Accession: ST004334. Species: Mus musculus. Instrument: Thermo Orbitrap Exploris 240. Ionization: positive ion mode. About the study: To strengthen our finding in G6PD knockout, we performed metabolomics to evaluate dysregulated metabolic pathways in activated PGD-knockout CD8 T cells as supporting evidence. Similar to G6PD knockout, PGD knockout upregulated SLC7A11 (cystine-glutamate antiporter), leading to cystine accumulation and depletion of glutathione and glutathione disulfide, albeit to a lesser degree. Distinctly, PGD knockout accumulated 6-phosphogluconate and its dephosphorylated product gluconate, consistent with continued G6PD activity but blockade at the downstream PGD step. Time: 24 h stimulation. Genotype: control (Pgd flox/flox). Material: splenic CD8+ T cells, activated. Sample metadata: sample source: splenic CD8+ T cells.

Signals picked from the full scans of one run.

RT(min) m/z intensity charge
13.42 280.092 9.2e5 1
13.44 147.076 2.7e6 -
13.44 159.076 1.3e6 1
13.44 584.089 1.0e6 1
13.46 160.133 5.6e6 1
13.46 161.092 1.8e6 1
13.46 315.080 1.1e6 1
13.46 331.045 1.1e6 1
13.46 144.982 1.1e6 1
13.52 130.050 1.5e6 -
13.55 664.116 2.3e6 1
13.55 198.089 2.3e6 1
13.57 151.096 8.9e5 -
13.60 241.031 1.5e6 -
13.72 508.002 1.2e7 1
13.72 427.095 2.8e6 1
13.72 483.015 1.7e6 1
13.75 669.079 1.8e6 1
13.75 613.159 1.7e6 1
13.75 605.980 8.9e5 1
13.77 170.057 2.7e7 1
13.77 339.108 1.0e6 1
13.79 195.123 5.3e6 -
13.79 502.002 3.4e6 1
13.79 484.976 1.8e6 1
13.79 247.094 1.5e6 1
13.81 483.992 1.4e6 1
13.83 156.042 1.2e6 1
13.94 151.096 1.0e6 1
13.96 256.175 1.0e6 -
13.98 206.055 1.8e6 1
14.01 184.073 1.9e8 1
14.01 262.051 5.2e6 -
14.01 286.087 1.7e6 1
14.03 367.139 9.2e6 1
14.05 184.068 1.1e6 -
14.07 184.077 1.4e6 -
14.19 144.982 1.1e6 -
14.21 195.123 5.2e6 -
14.21 151.096 1.0e6 -
14.58 176.875 5.3e6 -
14.58 136.940 1.9e6 -
14.58 178.873 1.2e6 -
14.66 189.052 1.3e6 1
14.70 136.940 5.4e6 -
14.80 176.875 1.7e7 -
14.80 178.873 3.7e6 -
14.80 174.896 1.1e6 -
14.82 234.917 1.9e6 -
14.82 212.852 1.3e6 -
14.82 138.938 1.1e6 -
14.82 160.901 8.7e5 -
14.86 233.078 5.2e6 1
14.86 174.896 1.1e6 -
14.91 138.938 1.3e6 -
14.93 277.105 4.3e6 1
14.93 321.131 2.0e6 -
14.93 212.852 1.3e6 -
14.93 160.901 1.1e6 -
14.95 176.875 1.9e7 1
14.95 232.842 1.7e6 1
14.95 314.787 1.4e6 1
14.97 136.940 8.3e6 1
14.99 234.917 2.2e6 1
14.99 189.052 9.2e5 -
15.03 136.940 8.8e6 1
15.07 144.927 1.3e6 -
15.07 298.814 1.1e6 1
15.09 216.868 1.5e6 -
15.12 160.901 1.2e7 1
15.12 128.953 1.9e6 -
15.12 282.840 1.6e6 1
15.14 218.943 3.2e6 1
15.14 200.894 1.8e6 -
15.14 120.966 9.6e5 -
15.16 202.969 3.9e6 -
15.16 266.866 2.2e6 1
15.18 186.995 6.5e6 -
15.18 300.946 1.5e6 1
15.18 258.936 1.0e6 1
15.18 306.858 7.9e5 -
15.18 180.904 7.9e5 -
15.19 184.920 2.4e6 -
15.19 282.897 7.7e5 -
15.21 128.953 1.5e7 -
15.21 144.927 1.3e7 1
15.23 250.892 3.4e6 1
15.23 290.884 1.4e6 -
15.26 120.966 1.3e6 -
15.26 332.895 1.2e6 1
15.27 128.953 3.3e7 -
15.27 340.882 8.5e5 -
15.29 202.969 5.8e6 1
15.29 242.962 4.2e6 1
15.29 266.923 2.6e6 -
15.29 348.926 1.2e6 1
15.29 414.898 1.1e6 1
15.31 284.973 9.8e6 1
15.31 234.918 5.8e6 -
15.31 168.946 3.5e6 -
15.31 308.934 3.4e6 1
15.31 274.910 2.3e6 -
15.31 318.900 1.3e6 -
15.32 366.976 3.2e6 1
15.32 390.937 2.1e6 1
15.32 227.660 1.3e6 -
15.37 128.954 4.5e7 -
15.37 472.940 1.1e6 -
15.38 448.979 2.1e6 1
15.38 554.943 8.0e5 1
15.44 186.990 7.9e5 -
15.46 128.954 4.8e7 1
15.46 530.982 9.6e5 1
15.55 268.989 1.4e6 -
15.55 269.010 9.7e5 -
15.55 542.928 8.9e5 -
15.56 186.995 1.2e8 -
15.56 481.917 8.2e5 -
15.58 128.955 1.2e6 -
15.63 439.926 1.5e6 -
15.63 624.931 8.7e5 -
15.64 533.910 1.8e6 -
15.64 728.916 1.0e6 -
15.64 646.913 9.6e5 -
15.67 186.995 1.3e8 -
15.67 128.954 4.9e7 -
15.67 376.942 3.0e6 -
15.69 414.956 3.3e6 -
15.69 578.962 2.4e6 -
15.69 457.970 2.2e6 1
15.69 293.963 2.0e6 1
15.69 268.991 1.6e6 -
15.69 268.990 1.5e6 -
15.69 767.939 1.3e6 2
15.69 660.965 9.5e5 -
15.70 374.963 3.0e7 1
15.70 496.959 4.2e6 -
15.70 521.929 2.9e6 1
15.70 458.946 2.6e6 -
15.70 271.003 2.1e6 1
15.70 254.983 1.0e6 -
15.72 574.911 1.3e6 -
15.72 779.919 8.9e5 -
15.72 434.000 8.7e5 -
15.73 485.987 4.1e6 -
15.73 622.952 2.7e6 -
15.73 685.935 2.1e6 1
15.73 472.998 2.0e6 1
15.73 498.469 1.9e6 -
15.73 527.490 1.8e6 -
15.73 469.936 1.1e6 -
15.73 656.914 9.8e5 2
15.73 703.477 8.8e5 -
15.73 604.433 8.6e5 -
15.73 820.921 7.8e5 2
15.75 268.998 1.9e8 1
15.75 186.995 1.3e8 1
15.75 226.988 3.8e7 -
15.75 515.008 3.7e7 1
15.75 538.969 2.6e7 1
15.75 620.973 1.7e7 1
15.75 526.989 6.1e6 -
15.75 509.948 6.0e6 1
15.75 550.950 5.1e6 1
15.75 784.979 5.1e6 1
15.75 591.952 4.2e6 1
15.75 540.949 3.2e6 1
15.75 427.945 3.1e6 -
15.75 843.021 2.6e6 1
15.75 603.932 2.5e6 -
15.75 714.956 2.2e6 1
15.75 615.913 1.7e6 -
15.75 704.955 1.6e6 1
15.75 551.451 1.5e6 -
15.75 444.985 1.4e6 -
15.75 386.944 1.3e6 -
15.75 796.960 1.1e6 2
15.75 486.489 1.0e6 2
15.75 518.967 1.0e6 -
15.75 849.942 8.9e5 2
15.75 715.457 8.6e5 -
15.75 686.436 8.4e5 -
15.75 351.997 8.2e5 -
15.75 832.901 7.6e5 -
15.75 750.898 7.6e5 -
15.76 433.005 5.6e7 1
15.76 292.960 3.9e7 -
15.76 597.011 1.9e7 1
15.76 702.976 1.0e7 1
15.76 761.018 5.0e6 1
15.76 579.971 5.0e6 -
15.76 567.990 4.5e6 1
15.76 608.992 2.7e6 1
15.76 808.940 2.7e6 1
15.76 649.993 2.0e6 -
15.76 539.470 1.8e6 -
15.76 580.472 1.5e6 -
15.76 743.978 1.5e6 2
15.76 568.491 1.5e6 -
15.76 269.995 1.4e6 -
